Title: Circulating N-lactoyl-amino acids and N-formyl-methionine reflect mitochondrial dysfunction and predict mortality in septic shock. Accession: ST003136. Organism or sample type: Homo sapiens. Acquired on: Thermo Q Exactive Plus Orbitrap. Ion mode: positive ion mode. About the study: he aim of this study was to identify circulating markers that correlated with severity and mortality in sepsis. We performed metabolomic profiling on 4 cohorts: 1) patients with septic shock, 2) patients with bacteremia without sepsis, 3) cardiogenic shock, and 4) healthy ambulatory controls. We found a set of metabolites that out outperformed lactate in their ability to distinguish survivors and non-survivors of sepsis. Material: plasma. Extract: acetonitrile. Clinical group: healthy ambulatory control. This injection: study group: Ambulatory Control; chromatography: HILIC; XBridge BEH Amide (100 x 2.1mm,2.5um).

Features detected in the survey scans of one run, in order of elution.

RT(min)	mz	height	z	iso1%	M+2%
8.34	87.046	2.6e4	-	-	-
8.36	315.068	3.6e4	-	-	-
8.36	163.108	3.1e4	-	-	-
8.38	133.093	3.7e4	-	-	-
8.38	175.091	3.6e4	-	-	-
8.38	217.053	3.0e4	-	-	-
8.40	114.066	2.1e5	-	-	-
8.40	116.075	4.4e4	-	-	-
8.40	126.091	3.4e4	-	-	-
8.40	185.128	3.1e4	-	-	-
8.40	132.076	2.8e4	-	-	-
8.42	128.953	7.0e5	-	-	-
8.51	142.948	6.2e5	-	-	-
8.51	160.901	3.1e4	-	-	-
8.53	128.954	8.1e5	-	-	-
8.53	130.123	4.6e4	-	-	-
8.53	284.889	4.2e4	-	-	-
8.53	197.126	3.1e4	-	-	-
8.55	168.946	4.8e4	-	-	-
8.55	176.141	3.9e4	-	-	-
8.66	128.954	7.5e5	-	-	-
8.66	114.091	4.6e5	-	-	-
8.66	164.930	3.8e5	-	-	-
8.66	169.058	3.7e4	-	-	-
8.66	258.980	2.9e4	-	-	-
8.66	116.067	2.9e4	-	-	-
8.66	132.077	2.7e4	-	-	-
8.68	136.062	1.1e5	-	-	-
8.70	309.165	4.2e4	-	-	-
8.70	375.008	3.0e4	-	-	-
8.77	298.187	1.3e5	-	-	-
8.81	175.113	6.9e4	-	-	-
8.88	128.954	6.5e5	-	-	-
8.98	147.076	8.3e5	-	-	-
8.98	130.050	6.6e5	-	-	-
8.98	302.020	1.2e5	1	11	-
9.00	465.968	1.5e5	-	-	-
9.00	471.976	5.8e4	-	-	-
9.00	363.036	4.1e4	-	-	-
9.00	708.038	3.2e4	-	-	-
9.03	367.991	7.5e5	-	-	-
9.03	389.973	3.5e5	-	-	-
9.03	383.965	9.8e4	-	-	-
9.03	712.993	4.9e4	1	41	-
9.05	347.012	2.9e5	1	20	-
9.05	344.014	1.5e5	-	-	-
9.05	159.149	8.0e4	-	-	-
9.05	365.996	5.2e4	-	-	-
9.05	734.975	4.3e4	-	-	-
9.05	756.957	2.7e4	-	-	-
9.09	509.932	6.0e4	-	-	-
9.09	315.095	4.7e4	-	-	-
9.11	487.950	1.2e5	-	-	-
9.16	368.994	8.5e4	-	-	-
9.16	131.053	4.0e4	-	-	-
9.16	178.090	2.9e4	-	-	-
9.16	503.924	2.7e4	-	-	-
9.18	443.986	1.2e5	-	-	-
9.18	405.947	8.4e4	-	-	-
9.20	331.054	2.3e5	1	13	-
9.22	324.001	7.3e4	-	-	-
9.22	315.065	4.9e4	-	-	-
9.22	691.011	2.6e4	-	-	-
9.28	315.099	5.6e4	-	-	-
9.28	390.976	4.7e4	-	-	-
9.28	387.978	2.7e4	-	-	-
9.28	467.950	2.7e4	-	-	-
9.31	236.096	5.5e4	-	-	-
9.46	257.074	6.0e4	-	-	-
9.46	346.019	4.2e4	-	-	-
9.46	445.969	3.7e4	-	-	-
9.46	565.927	3.2e4	-	-	-
9.48	171.076	3.0e4	-	-	-
9.57	103.123	3.2e4	-	-	-
9.59	128.954	6.5e5	-	-	-
9.67	99.067	6.5e4	-	-	-
9.89	154.061	3.1e4	-	-	-
10.04	128.954	7.0e5	-	-	-
10.07	339.038	1.1e5	1	13	-
10.07	437.015	3.0e4	-	-	-
10.07	226.988	2.9e4	-	-	-
10.07	158.165	2.7e4	-	-	-
10.09	142.948	6.6e5	-	-	-
10.09	144.927	2.2e5	-	-	-
10.11	234.918	3.5e4	-	-	-
10.24	154.061	3.7e4	-	-	-
10.40	142.948	6.7e5	-	-	-
10.40	156.077	6.7e5	-	-	-
10.40	147.113	5.6e5	-	-	-
10.44	107.967	4.7e4	-	-	-
10.50	340.884	4.7e4	-	-	-
10.53	128.954	6.8e5	-	-	-
10.70	128.953	6.9e5	-	-	-
10.70	220.925	2.6e5	-	-	-
10.70	158.922	8.1e4	-	-	-
10.70	361.020	5.7e4	-	-	-
10.79	104.992	1.3e5	-	-	-
10.79	261.088	3.2e4	-	-	-
10.88	114.091	4.2e5	-	-	-
11.01	262.907	1.1e5	-	-	-
11.06	142.948	6.7e5	-	-	-
11.06	242.907	7.8e4	-	-	-
11.06	164.921	3.5e4	-	-	-
11.06	246.933	2.7e4	-	-	-
11.17	142.948	6.6e5	-	-	-
11.19	175.119	8.4e5	-	-	-
11.19	124.938	3.4e4	-	-	-
11.25	278.881	2.8e4	-	-	-
11.28	114.066	1.6e5	-	-	-
11.34	236.899	5.2e4	-	-	-
11.47	88.076	6.1e5	-	-	-
11.49	114.066	1.5e5	-	-	-
11.63	116.071	4.8e5	-	-	-
11.63	300.892	7.3e4	-	-	-
11.65	154.061	3.5e4	-	-	-
11.80	142.948	5.9e5	-	-	-
11.82	89.035	9.0e4	-	-	-
11.82	298.903	4.2e4	-	-	-
11.87	114.066	1.5e5	-	-	-
12.02	114.066	1.5e5	-	-	-
12.13	142.948	5.3e5	-	-	-
12.13	116.071	4.4e5	-	-	-
12.31	114.066	1.4e5	-	-	-
12.44	84.044	4.6e5	-	-	-
12.44	114.091	3.8e5	-	-	-
12.53	214.032	1.1e5	-	-	-
12.55	142.948	4.4e5	-	-	-
12.55	114.066	1.5e5	-	-	-
12.66	192.050	3.4e4	-	-	-
12.81	114.066	1.4e5	-	-	-
12.97	108.044	6.8e4	-	-	-
13.15	209.073	4.2e4	-	-	-
13.17	203.053	6.9e4	-	-	-
13.26	186.107	3.0e4	-	-	-
13.28	84.044	5.4e5	-	-	-
13.32	135.080	2.0e5	-	-	-
13.32	210.061	4.9e4	-	-	-
13.32	138.055	3.8e4	-	-	-
13.32	288.196	3.7e4	-	-	-
13.32	79.021	3.7e4	-	-	-
13.32	145.050	2.9e4	-	-	-
13.34	219.047	2.9e4	-	-	-
13.34	216.020	2.7e4	-	-	-
13.41	347.017	1.6e5	1	13	-
13.41	368.999	6.7e4	-	-	-
13.41	99.044	4.2e4	-	-	-
13.41	77.070	4.0e4	-	-	-
13.41	153.066	3.6e4	-	-	-
13.41	115.075	3.4e4	-	-	-
13.41	128.045	3.2e4	-	-	-
13.43	84.044	5.9e5	-	-	-
13.43	198.943	1.7e5	-	-	-
13.43	114.066	1.4e5	-	-	-
13.43	130.059	2.9e4	-	-	-
13.45	113.060	4.5e4	-	-	-
13.48	85.028	4.5e4	-	-	-
13.50	124.039	1.1e5	-	-	-
13.50	122.060	9.1e4	-	-	-
13.50	97.065	3.9e4	-	-	-
13.52	100.039	9.6e4	-	-	-
13.58	276.921	5.2e4	-	-	-
13.58	214.015	3.8e4	-	-	-
13.58	254.939	3.3e4	-	-	-
13.61	215.016	3.4e5	-	-	-
13.61	176.961	1.7e5	-	-	-
13.61	136.076	7.9e4	-	-	-
13.61	230.990	4.6e4	-	-	-
13.61	76.039	4.2e4	-	-	-
13.61	239.106	3.2e4	-	-	-
13.61	133.061	3.1e4	-	-	-
13.65	215.093	3.0e4	-	-	-
13.67	106.068	5.8e4	-	-	-
13.67	132.075	4.1e4	-	-	-
13.69	139.050	4.3e4	-	-	-
13.69	127.039	2.9e4	-	-	-
13.72	144.066	7.0e4	-	-	-
13.74	180.087	6.8e4	-	-	-
13.78	190.107	3.2e4	-	-	-
13.83	88.058	1.8e5	-	-	-
13.83	155.974	1.5e5	-	-	-
13.83	90.055	1.1e5	-	-	-
13.83	224.965	7.4e4	-	-	-
13.83	103.050	4.5e4	-	-	-
13.83	173.985	4.1e4	-	-	-
13.83	197.001	4.0e4	-	-	-
13.85	122.081	8.5e5	-	-	-
13.85	74.060	2.4e5	1	5	-
13.85	114.066	1.4e5	-	-	-
13.85	132.066	7.6e4	-	-	-
13.85	168.998	5.6e4	-	-	-
13.85	118.050	4.9e4	-	-	-
13.94	290.906	6.7e4	-	-	-
13.94	96.995	2.8e4	-	-	-
14.00	131.118	7.8e4	-	-	-
14.05	161.024	2.0e5	-	-	-
14.05	240.998	5.7e4	-	-	-
14.05	286.968	4.4e4	-	-	-
14.05	101.060	4.4e4	-	-	-
14.07	208.991	8.3e5	-	-	-
14.07	214.090	2.4e5	-	-	-
